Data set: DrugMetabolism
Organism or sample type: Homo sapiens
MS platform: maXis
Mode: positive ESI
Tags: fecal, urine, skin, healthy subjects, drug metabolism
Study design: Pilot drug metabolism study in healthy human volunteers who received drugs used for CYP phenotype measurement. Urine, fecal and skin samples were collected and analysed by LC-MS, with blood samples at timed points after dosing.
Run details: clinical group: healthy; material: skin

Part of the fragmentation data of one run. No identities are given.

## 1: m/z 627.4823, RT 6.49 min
strong (>30%): 624.036 627.486
medium (5-30%): 81.026 197.083 228.815 229.995 253.039 262.252 294.927 297.273 337.111 429.311 458.188 542.006 572.695 625.032 625.233 625.504

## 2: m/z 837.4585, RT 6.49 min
strong (>30%): 173.074 837.459
medium (5-30%): 115.077 157.118 215.143 234.185 283.270 293.229 349.260 467.311 553.363 736.531 758.572
weak (<5%): 159.137 174.075 185.116 287.194 786.528

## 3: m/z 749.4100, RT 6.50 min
strong (>30%): 749.411
medium (5-30%): 669.511 670.520 745.503
weak (<5%): 101.092 115.075 133.083 157.122 233.179 299.306 459.279 629.469 663.463 664.460 686.000 745.855 746.494 746.567

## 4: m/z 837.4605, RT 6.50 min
strong (>30%): 173.076 837.456
medium (5-30%): 99.076 117.089 186.121 215.150 291.217 467.312 496.333 505.331 563.376
weak (<5%): 157.120 159.130 217.180 342.215 389.252 695.083 757.585

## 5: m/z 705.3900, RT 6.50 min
strong (>30%): 705.379
medium (5-30%): 365.138 625.479
weak (<5%): 121.060 211.126 218.119 223.147 255.273 257.081 259.175 288.026 299.298 366.145 415.259 560.288 687.817 701.487 703.358

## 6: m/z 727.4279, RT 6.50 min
strong (>30%): 647.473 648.473 685.433
medium (5-30%): 175.130 186.115 215.144 440.205 495.271 543.390 551.327 552.333 607.391 608.389 664.453 665.465 686.440 687.438 725.576

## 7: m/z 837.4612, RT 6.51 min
strong (>30%): 837.460
medium (5-30%): 99.077 117.088 157.121 173.081 175.130 186.120 197.109 206.139 215.148 244.167 273.186 389.257 447.295 505.351 563.374 679.463 737.523

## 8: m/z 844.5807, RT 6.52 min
strong (>30%): 844.580
medium (5-30%): 186.121 841.595 841.914 842.239 842.609
weak (<5%): 88.037 115.074 158.986 365.144 410.786 499.253 563.364 738.519 795.536 833.602 842.678 842.905

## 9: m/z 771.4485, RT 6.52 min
strong (>30%): 691.497 769.672
medium (5-30%): 101.093 110.065 117.089 175.137 179.012 193.141 199.168 233.173 317.893 503.373 514.363 619.401 622.421 692.512 693.505 769.589

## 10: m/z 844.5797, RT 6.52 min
strong (>30%): 844.581
medium (5-30%): 117.087 840.642 841.578 841.923 842.247 842.609
weak (<5%): 213.172 233.182 302.200 389.266 505.332 795.522 840.593 841.685 842.098 842.475 842.902

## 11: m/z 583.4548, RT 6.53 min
strong (>30%): 558.019 583.452
medium (5-30%): 81.064 157.120 175.149 229.153 283.259 307.270 310.010 331.961 399.235 412.316 425.450 475.987 512.511 547.249 566.508 581.349

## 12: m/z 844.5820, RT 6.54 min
strong (>30%): 844.581
medium (5-30%): 842.105 842.247 842.588
weak (<5%): 117.088 157.100 175.139 200.123 233.169 331.215 505.335 685.445 699.442 796.530 840.651 841.589 842.046 843.072

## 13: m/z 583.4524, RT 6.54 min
strong (>30%): 583.454
medium (5-30%): 169.193 262.996 267.151 280.257 285.045 285.109 285.258 287.949 326.311 411.372 442.298 479.231 541.188 558.013 564.504 580.525 581.460

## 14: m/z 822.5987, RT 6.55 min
strong (>30%): 87.040 108.083 117.088 175.131 204.154 233.176 262.196 291.219
medium (5-30%): 99.075 101.091 115.070 137.105 157.122 166.126 195.144 320.241 349.259 541.396

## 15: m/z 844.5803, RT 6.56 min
strong (>30%): 844.578
medium (5-30%): 841.909 842.590
weak (<5%): 117.087 233.172 244.167 273.201 331.219 389.255 447.288 621.414 679.453 737.522 834.088 841.585 841.681 842.098 842.267

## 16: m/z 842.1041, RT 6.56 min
strong (>30%): 87.039 117.087 273.190 331.225 679.456 838.464 839.639 842.109
medium (5-30%): 175.124 186.123 204.150 447.297 473.861 621.392 737.501 838.556 839.448 840.590

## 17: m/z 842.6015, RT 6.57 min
strong (>30%): 157.116 159.138 175.129 839.651 842.608
medium (5-30%): 117.086 176.132 215.142 224.170 389.247 447.296 505.319 621.415 795.556 838.460 839.443 840.666 841.095

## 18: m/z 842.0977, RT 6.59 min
strong (>30%): 117.086 166.131 175.127 186.120 206.141 215.141 233.172 253.902 389.264 447.293 503.325 506.365 561.357 679.458 837.267 838.464 839.455 839.684

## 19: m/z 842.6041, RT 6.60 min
strong (>30%): 157.103 175.129 273.176 389.253 563.370 621.413 839.667 840.667 842.600
medium (5-30%): 195.138 215.169 234.188 243.152 447.299 505.352 783.550 839.753 840.528

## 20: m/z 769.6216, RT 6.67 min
strong (>30%): 767.605 769.611
medium (5-30%): 81.030 101.057 111.063 117.086 157.010 166.125 196.136 196.992 198.986 233.165 243.123 427.283 435.244 766.002 766.493 767.501

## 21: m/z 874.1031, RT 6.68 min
strong (>30%): 874.103
medium (5-30%): 117.070 117.088 148.033 217.112 218.153 226.212 279.244 309.276 362.177 487.316 505.327 591.490 704.396 737.495 872.178 872.498 872.591

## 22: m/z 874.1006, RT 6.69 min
strong (>30%): 874.099
medium (5-30%): 159.126 217.107 233.174 247.833 293.163 371.741 409.252 431.084 467.315 518.712 525.856 559.366 563.398 795.551 871.110 871.585 871.638

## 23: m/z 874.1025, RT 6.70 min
strong (>30%): 872.598 874.106
medium (5-30%): 175.131 360.251 487.330 679.466 870.659 871.133 871.642
weak (<5%): 81.066 217.107 273.188 311.147 313.198 525.369 554.375 560.365 704.648

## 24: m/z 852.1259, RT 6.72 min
strong (>30%): 108.084 117.088 175.132 204.153 233.173 262.199
medium (5-30%): 87.040 99.076 101.092 137.103 166.125 224.166 291.218 309.228 407.802 429.089 465.366 483.358

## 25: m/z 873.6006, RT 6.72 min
strong (>30%): 873.604
medium (5-30%): 244.172 273.185 871.126 871.605
weak (<5%): 115.071 215.142 279.243 360.251 383.274 434.709 447.289 563.372 621.006 621.423 679.453 870.643 871.670

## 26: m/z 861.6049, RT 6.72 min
strong (>30%): 99.076 117.089 186.121 215.145 233.176 244.167 273.187 302.204 621.412 737.506 858.581 859.085
medium (5-30%): 115.072 157.100 159.136 175.129 185.114 505.327

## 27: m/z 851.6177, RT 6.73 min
strong (>30%): 99.078 108.081 117.087 137.107 157.121 166.126 175.131 204.152 229.143 233.174 262.194 291.213 425.310
medium (5-30%): 115.072 271.197 291.719 320.240 407.298

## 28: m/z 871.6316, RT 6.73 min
strong (>30%): 117.091 273.183 293.705 795.546 853.604 869.650 871.622
medium (5-30%): 99.079 166.126 244.162 308.734 331.205 505.333 645.449 679.450 679.480 862.262 867.082

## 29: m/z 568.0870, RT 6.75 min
strong (>30%): 117.087 137.103 175.131 233.175 411.366
medium (5-30%): 99.079 108.085 115.076 166.124 173.081 262.201 282.279 299.308 327.336 412.368 565.348 565.567 566.560

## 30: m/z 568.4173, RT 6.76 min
strong (>30%): 108.084 175.131 411.362
medium (5-30%): 115.073 117.088 137.100 233.163 273.871 281.294 283.287 310.306 412.365 490.446 541.400 565.478 565.570 565.630 566.626

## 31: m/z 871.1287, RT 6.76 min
strong (>30%): 186.123 871.125
medium (5-30%): 117.086 208.101 351.230 360.246 408.757 446.275 447.296 476.325 505.343 563.379 621.408 679.457 795.543 868.637 869.085 869.148

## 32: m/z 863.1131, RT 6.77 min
strong (>30%): 99.076 101.092 117.088 175.133 186.123 215.142 244.167 273.187 302.208 331.232 389.256 447.295 505.334 563.377 621.422 679.461 737.496 795.535

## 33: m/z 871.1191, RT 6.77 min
strong (>30%): 505.336 679.456 871.129
medium (5-30%): 99.076 101.091 117.086 204.145 244.165 273.702 291.221 331.250 360.249 389.266 409.270 737.495 777.566 863.097 867.656

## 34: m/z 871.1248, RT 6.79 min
strong (>30%): 175.131 186.128 302.210 447.303 563.372 621.411 871.128
medium (5-30%): 244.162 351.220 389.251 561.347 679.483 706.487 737.474 738.512 795.551 796.523 869.143

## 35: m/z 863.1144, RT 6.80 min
strong (>30%): 99.076 117.087 175.133 186.122 215.144 233.172 244.167 273.187 302.208 447.304 621.418 679.459 853.584
medium (5-30%): 157.119 206.140 360.251 389.261 505.331

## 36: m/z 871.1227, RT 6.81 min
strong (>30%): 99.077 157.104 186.125 273.192 302.203 447.294 505.344 679.461 853.587 869.428 871.119
medium (5-30%): 215.145 340.236 341.174 389.249 497.225 680.469 869.490

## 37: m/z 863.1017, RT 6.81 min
strong (>30%): 101.091 115.072 117.087 157.124 175.132 186.122 215.144 233.174 244.163 273.185 360.255 389.255 447.292 505.343 563.377 679.461 737.498 795.543

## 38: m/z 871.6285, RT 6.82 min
strong (>30%): 99.076 101.093 117.088 157.099 186.124 215.141 244.141 273.184 389.244 391.184 409.203 418.289 447.291 572.376 584.416 776.507 869.152 871.639

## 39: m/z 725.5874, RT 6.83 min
strong (>30%): 607.387 663.452 664.465 725.591
medium (5-30%): 137.097 309.281 337.109 383.155 439.210 495.258 496.271 551.336 608.400 609.395 685.433 686.407 723.374 723.580

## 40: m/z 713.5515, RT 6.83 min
strong (>30%): 713.554
medium (5-30%): 175.137 214.154 228.195 262.197 283.100 286.024 340.661 425.311 445.052 445.319 525.430 661.431 692.692 709.636 710.470 710.594 711.601

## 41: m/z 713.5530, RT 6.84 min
strong (>30%): 713.554
medium (5-30%): 137.104 212.177 217.152 233.178 312.222 506.328 538.508 563.360 667.560 677.896 692.045 700.534 709.595 710.137 710.645 711.432 711.611

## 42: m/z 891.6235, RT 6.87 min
strong (>30%): 215.145 355.071 371.098
medium (5-30%): 87.038 117.090 186.123 243.155 264.182 302.210 389.253 429.093 445.120 503.122 577.130 887.579 887.633 888.098 888.595

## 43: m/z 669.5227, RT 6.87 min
strong (>30%): 669.521
medium (5-30%): 339.227 365.135 507.412 652.627
weak (<5%): 111.049 117.088 167.048 188.983 207.135 233.164 325.064 359.173 390.306 577.168 624.009 667.412 667.553

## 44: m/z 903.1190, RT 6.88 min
strong (>30%): 903.126
medium (5-30%): 397.192 899.630 899.968 900.152 900.645 901.113 901.611
weak (<5%): 236.058 258.161 292.229 302.213 447.289 585.445 737.496 750.874 892.096 900.284

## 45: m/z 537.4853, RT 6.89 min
strong (>30%): 282.278 381.796 537.491
medium (5-30%): 179.134 209.076 262.255 263.257 281.296 283.282 285.812 299.305 300.320 301.055 426.794 445.800 489.809 519.497 535.324

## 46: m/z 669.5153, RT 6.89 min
strong (>30%): 233.152 340.229 365.117 365.145 507.418 667.505 667.566 667.612
medium (5-30%): 89.055 181.040 227.011 315.114 379.274 393.247 403.245 439.318 583.407 644.589

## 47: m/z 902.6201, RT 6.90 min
strong (>30%): 902.620
medium (5-30%): 175.132 679.463 900.167 900.662
weak (<5%): 87.035 205.117 287.174 331.205 359.144 457.270 487.316 533.326 563.369 795.559 796.547 899.629 900.943

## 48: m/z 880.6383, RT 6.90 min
strong (>30%): 117.083 137.104 175.131 217.103 233.177
medium (5-30%): 101.093 115.070 157.128 159.135 176.139 204.150 261.151 291.221 378.289 385.170 407.292 475.291 774.531

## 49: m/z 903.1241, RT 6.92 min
strong (>30%): 903.123
medium (5-30%): 215.139 900.643 901.154 901.620
weak (<5%): 117.088 207.024 244.169 286.019 467.801 564.365 679.460 680.480 891.916 899.657 900.154 900.294 900.687

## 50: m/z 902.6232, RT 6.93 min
strong (>30%): 902.620
medium (5-30%): 899.987 900.147 900.635
weak (<5%): 117.093 186.119 214.133 273.177 331.226 355.249 447.308 563.372 679.464 732.756 737.497 845.457 899.631 899.733

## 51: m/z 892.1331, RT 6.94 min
strong (>30%): 101.093 117.088 157.119 175.131 186.121 215.145 233.172 244.165 273.187 302.207 331.230 360.250 389.270 447.297 505.334 679.457 853.582 888.100

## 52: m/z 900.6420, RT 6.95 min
strong (>30%): 175.130 563.373 900.629
medium (5-30%): 87.041 108.087 159.140 215.138 224.168 302.210 332.178 372.252 389.259 418.286 505.333 679.455 853.591 858.959 897.669

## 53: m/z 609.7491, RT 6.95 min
strong (>30%): 609.747
medium (5-30%): 117.089 123.078 195.145 215.145 216.155 227.190 260.861 278.241 283.269 309.341 323.309 344.903 351.222 357.703 456.130 606.533 607.574

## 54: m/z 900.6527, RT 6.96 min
strong (>30%): 117.086 157.092 157.107 233.174 244.172 302.199 371.242 447.289 621.426 622.435 679.458 737.525 795.549 854.584
medium (5-30%): 291.221 773.046 894.541 897.537

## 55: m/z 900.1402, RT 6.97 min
strong (>30%): 115.074 186.124 206.136 505.871 622.427 737.514 897.614 900.144
medium (5-30%): 87.039 157.122 176.132 389.250 390.264 418.292 447.313 503.824 679.453 896.648

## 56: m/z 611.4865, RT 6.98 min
strong (>30%): 609.409 609.742 611.486
medium (5-30%): 139.145 149.137 176.788 184.070 189.000 193.081 203.088 291.219 297.237 319.677 365.150 411.347 597.336 608.706 609.638

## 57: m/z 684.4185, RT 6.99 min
strong (>30%): 513.255 569.320 625.382 626.392 681.562 682.563
medium (5-30%): 108.084 117.093 137.105 175.136 181.067 233.174 309.278 311.293 457.190 514.254 570.325 571.325

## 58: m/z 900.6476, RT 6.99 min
strong (>30%): 157.122 177.116 223.137 273.185 292.680 418.293 447.296 506.339 563.382 621.427 679.453 777.266 795.513 826.148 853.575 888.008 894.762 898.312

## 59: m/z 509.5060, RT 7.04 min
strong (>30%): 254.248 282.282 509.508
medium (5-30%): 135.114 147.076 157.081 213.098 226.219 253.265 255.257 267.050 271.277 281.295 299.306 300.310 310.310 397.989 507.330

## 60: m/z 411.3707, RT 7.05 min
strong (>30%): 85.093 125.056 127.108 148.059 193.083 197.116 237.113 275.290 297.106 301.117 327.034 353.324 356.195 368.182 409.209 409.243 409.294 409.380

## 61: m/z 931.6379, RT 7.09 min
strong (>30%): 931.639
medium (5-30%): 84.050 157.118 197.076 215.156 233.179 255.154 302.208 353.310 387.235 491.105 714.982 719.488 759.107 768.567 902.650 929.220 929.657

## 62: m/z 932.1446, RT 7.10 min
strong (>30%): 930.637 932.145
medium (5-30%): 121.097 214.138 244.172 302.710 350.042 418.806 453.369 467.239 563.354 928.186 928.659 929.203 929.587 929.680 930.173 930.529

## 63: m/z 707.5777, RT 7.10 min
strong (>30%): 365.135 707.586
medium (5-30%): 108.080 157.099 186.124 211.200 217.100 246.141 299.110 339.100 355.263 366.139 421.236 427.348 457.236 537.291 670.535 705.572

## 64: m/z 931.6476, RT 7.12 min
strong (>30%): 117.086 186.120 219.035 244.165 273.187 505.335 563.379 611.266 737.499 923.870 928.664 929.701 930.137
medium (5-30%): 245.192 367.269 471.323 561.303 648.415

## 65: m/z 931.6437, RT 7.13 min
strong (>30%): 931.641
medium (5-30%): 273.188 929.162 929.668 929.725 930.120
weak (<5%): 369.264 386.807 418.299 505.358 524.377 735.525 738.518 790.572 885.972 895.643 928.168 929.355

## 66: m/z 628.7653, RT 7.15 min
strong (>30%): 628.757
medium (5-30%): 109.921 133.083 166.127 253.217 255.158 265.145 273.707 281.258 283.267 307.109 313.200 323.138 325.214 387.204 625.048 625.496 626.499

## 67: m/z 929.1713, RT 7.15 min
strong (>30%): 157.109 186.122 679.471 795.541 929.166
medium (5-30%): 183.103 206.143 223.118 389.278 418.293 448.313 505.346 621.406 645.473 738.546 796.532 926.346 927.271

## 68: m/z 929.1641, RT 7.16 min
strong (>30%): 175.134 313.202 491.305 554.340 929.164
medium (5-30%): 117.103 225.040 340.236 355.059 371.110 395.081 504.134 601.434 619.375 738.501 795.047 912.609 921.158

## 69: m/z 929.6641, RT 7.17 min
strong (>30%): 175.130 372.094 387.220 505.354 621.448 679.461 797.555 853.589 926.707 929.652
medium (5-30%): 81.027 215.146 244.166 303.206 332.229 389.257 564.364 817.624

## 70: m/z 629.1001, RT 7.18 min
strong (>30%): 629.094
medium (5-30%): 93.063 113.051 117.087 137.105 155.074 233.184 261.132 264.277 267.181 283.267 287.086 287.188 302.212 309.094 389.256 416.207 625.488

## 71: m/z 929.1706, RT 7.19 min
strong (>30%): 117.087 175.071 186.124 235.160 505.340 621.419 737.507 795.541 806.530 929.160
medium (5-30%): 159.138 267.125 455.223 533.903 563.374 679.455 796.547 813.160

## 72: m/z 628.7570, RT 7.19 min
strong (>30%): 175.133 628.763
medium (5-30%): 141.058 157.101 166.127 213.118 247.057 267.177 281.245 305.076 305.874 337.114 344.900 357.204 380.722 625.024 625.490 625.536

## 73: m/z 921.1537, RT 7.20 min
strong (>30%): 175.129 186.122 215.146 244.166 273.187 302.208 302.708 360.247 389.266 679.460 737.506
medium (5-30%): 159.136 233.176 331.230 331.733 505.353 563.382 621.420

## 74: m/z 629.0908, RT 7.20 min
strong (>30%): 629.092
medium (5-30%): 99.067 108.084 117.088 137.104 157.118 175.131 193.771 199.125 237.112 269.109 273.193 313.168 367.270 497.283 524.329 625.504 627.519
